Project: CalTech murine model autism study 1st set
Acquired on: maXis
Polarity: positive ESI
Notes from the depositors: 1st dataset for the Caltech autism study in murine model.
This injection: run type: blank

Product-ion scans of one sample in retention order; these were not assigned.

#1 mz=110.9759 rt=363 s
77.999,100;
87.003,90;
92.953,13;
96.010,16;
97.011,11;
97.027,13;
98.024,16;
99.014,74;
100.014,8;
102.026,18;
110.974,31

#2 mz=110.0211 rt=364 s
87.004,100;
88.005,48;
95.014,45;
97.011,46;
99.015,41

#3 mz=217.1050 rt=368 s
98.986,7;
113.061,5;
116.004,11;
119.053,9;
133.928,8;
140.006,8;
140.993,8;
142.097,11;
156.977,8;
176.972,7;
184.087,12;
185.048,10;
192.959,11;
192.988,8;
211.954,10;
217.104,100

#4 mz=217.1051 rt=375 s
83.051,8;
98.982,9;
131.001,9;
134.979,8;
139.076,7;
140.004,13;
140.984,9;
144.989,8;
149.995,10;
150.970,7;
151.003,9;
155.972,14;
157.020,13;
159.016,10;
164.978,13;
171.947,7;
174.979,7;
176.971,8;
200.023,7;
203.135,10;
214.104,9;
217.104,100

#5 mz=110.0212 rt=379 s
77.002,22;
77.999,42;
82.997,19;
87.005,100;
96.009,44;
99.013,18;
99.948,12

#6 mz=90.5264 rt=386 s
77.999,10;
79.002,5;
82.997,10;
86.022,5;
87.005,100;
88.008,14

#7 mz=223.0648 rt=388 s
84.960,7;
119.050,7;
132.891,7;
134.996,8;
135.049,5;
136.116,7;
142.953,8;
159.972,14;
160.990,10;
162.967,6;
165.062,7;
168.965,6;
178.123,5;
182.986,7;
191.001,11;
200.002,7;
200.969,6;
205.193,5;
207.031,57;
208.031,6;
210.083,7;
223.065,100

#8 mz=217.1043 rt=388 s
97.990,5;
131.003,6;
134.962,7;
139.994,7;
151.973,6;
158.009,7;
159.005,14;
161.135,7;
161.984,7;
169.070,9;
174.974,11;
176.031,8;
176.082,5;
177.017,5;
190.022,7;
192.976,9;
193.005,7;
194.045,6;
195.020,5;
217.103,100

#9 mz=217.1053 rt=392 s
109.109,14;
111.120,11;
112.991,5;
140.004,8;
174.956,4;
174.980,8;
175.009,6;
175.939,7;
175.987,6;
177.018,8;
178.013,9;
181.032,7;
197.093,10;
199.034,5;
201.018,9;
207.089,9;
217.103,100

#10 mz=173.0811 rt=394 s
86.097,11;
128.989,8;
130.984,8;
131.930,14;
138.969,8;
145.039,13;
149.938,9;
150.014,9;
153.942,7;
158.833,5;
159.006,8;
173.079,100

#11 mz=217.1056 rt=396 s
82.037,6;
89.011,7;
98.973,7;
122.017,8;
130.000,7;
133.912,8;
133.923,7;
133.973,9;
149.009,7;
151.930,11;
152.976,7;
158.014,15;
159.004,13;
163.001,10;
164.093,12;
168.953,7;
190.030,9;
193.000,7;
193.977,7;
194.985,6;
204.065,6;
217.105,100

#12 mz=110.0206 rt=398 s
86.003,15;
87.005,100;
95.012,23;
98.010,54;
98.027,27;
99.013,59;
99.910,21;
100.012,23;
100.991,24

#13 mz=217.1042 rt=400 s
114.933,8;
129.992,9;
133.916,8;
133.962,13;
140.003,5;
140.998,11;
152.970,6;
157.048,5;
158.011,7;
166.990,8;
174.003,8;
175.108,7;
175.145,4;
177.013,26;
178.080,8;
180.000,8;
181.125,7;
192.972,5;
217.104,100

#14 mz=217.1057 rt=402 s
98.976,8;
129.990,7;
131.967,9;
132.961,9;
133.929,11;
136.960,7;
138.997,11;
151.940,8;
152.974,9;
153.013,9;
156.979,8;
157.009,9;
159.007,8;
165.007,10;
170.983,11;
174.955,10;
179.021,8;
193.016,13;
194.039,7;
217.105,100

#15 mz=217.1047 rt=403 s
117.071,11;
131.973,8;
132.956,10;
133.969,7;
134.965,12;
153.974,8;
155.974,13;
159.013,11;
174.963,11;
177.939,11;
196.097,10;
200.168,9;
217.104,100

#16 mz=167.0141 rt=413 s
84.960,100;
100.119,8;
113.961,10;
120.081,11;
120.962,11;
125.989,32;
128.979,10;
129.030,19;
131.001,16;
139.005,11;
139.096,5;
144.005,23;
144.997,16;
150.931,11;
152.967,14;
156.051,13;
158.015,11;
161.100,11

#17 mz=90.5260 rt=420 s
79.020,11;
82.997,13;
87.005,100;
88.036,10

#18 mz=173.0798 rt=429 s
84.965,21;
122.024,14;
131.931,17;
132.002,8;
132.959,26;
138.964,14;
143.988,12;
149.937,21;
150.012,11;
155.972,11;
167.000,13;
171.073,5;
173.082,100

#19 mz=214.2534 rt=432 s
118.937,9;
119.039,6;
131.959,14;
132.925,8;
132.956,8;
135.113,7;
150.960,5;
171.152,6;
173.938,6;
173.956,5;
174.956,8;
180.109,9;
186.973,7;
190.991,8;
195.144,9;
204.012,11;
207.122,14;
214.254,100

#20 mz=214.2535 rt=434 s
84.962,11;
105.072,8;
113.965,10;
123.043,10;
125.099,6;
145.973,6;
146.997,12;
149.943,16;
177.960,10;
184.991,8;
189.997,7;
191.951,5;
191.976,16;
193.000,8;
195.085,7;
201.857,10;
203.102,8;
205.165,13;
214.255,100

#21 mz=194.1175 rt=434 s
97.994,8;
109.988,8;
118.941,7;
122.068,8;
131.132,8;
134.966,11;
135.044,24;
136.052,18;
148.007,8;
150.018,5;
152.958,7;
152.986,9;
161.094,5;
164.985,8;
165.010,21;
169.991,6;
170.945,6;
178.155,6;
188.017,5;
191.986,6;
194.120,100

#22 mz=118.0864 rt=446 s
80.008,8;
118.087,100

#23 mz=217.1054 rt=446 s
80.951,7;
98.975,16;
132.891,3;
133.919,9;
156.936,9;
158.008,18;
159.009,11;
174.985,5;
176.985,8;
177.006,5;
191.030,6;
194.070,10;
194.976,10;
201.109,7;
217.104,100

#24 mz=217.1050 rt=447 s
91.056,13;
132.959,8;
134.957,12;
137.965,8;
140.003,20;
157.088,8;
169.958,15;
174.993,10;
176.966,5;
176.991,14;
180.970,15;
189.088,8;
191.040,10;
210.985,6;
217.104,100

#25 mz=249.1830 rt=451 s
108.089,7;
131.093,6;
133.044,13;
136.966,7;
137.963,7;
146.999,7;
152.097,10;
159.005,11;
167.042,11;
173.940,11;
186.006,5;
187.092,9;
189.003,7;
191.016,7;
207.971,8;
208.000,9;
211.026,6;
212.999,12;
228.081,11;
236.085,13;
237.086,13;
249.185,100

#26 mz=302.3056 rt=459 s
92.071,17;
102.092,10;
127.075,7;
147.113,10;
158.980,8;
159.000,10;
161.958,9;
165.947,13;
172.810,13;
172.953,8;
177.062,8;
185.988,14;
187.020,11;
193.048,6;
199.157,10;
200.028,6;
204.938,14;
260.985,16;
279.941,13;
280.919,7;
285.961,11;
302.308,100

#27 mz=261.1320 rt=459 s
102.966,10;
158.996,13;
160.008,9;
166.980,8;
176.023,9;
183.032,12;
212.112,16;
219.088,13;
237.024,11;
237.097,7;
261.131,100

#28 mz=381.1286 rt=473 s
191.039,53;
217.078,57;
217.947,87;
220.833,100;
231.052,70;
233.944,93;
239.870,80;
245.003,77;
254.851,87;
259.851,87;
265.892,73;
271.176,70;
293.839,53;
294.943,87;
299.041,63;
321.078,67;
334.986,77;
337.207,73;
358.993,53;
360.027,70;
364.420,73;
379.162,77

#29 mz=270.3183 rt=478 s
84.962,6;
116.985,8;
137.042,6;
156.175,6;
158.188,5;
159.080,8;
159.196,7;
177.015,6;
189.945,9;
189.997,6;
203.976,8;
205.042,9;
205.938,4;
208.054,6;
233.028,4;
246.857,8;
251.204,9;
270.315,100

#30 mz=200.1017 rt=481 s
98.975,46;
114.931,25;
128.992,38;
129.065,29;
150.071,20;
157.976,67;
158.014,23;
158.996,36;
159.970,43;
162.963,24;
168.028,22;
175.983,52;
177.006,75;
177.088,37;
177.971,39;
180.094,25;
184.969,20;
186.093,100;
189.064,24;
189.097,31;
197.915,23;
198.100,60
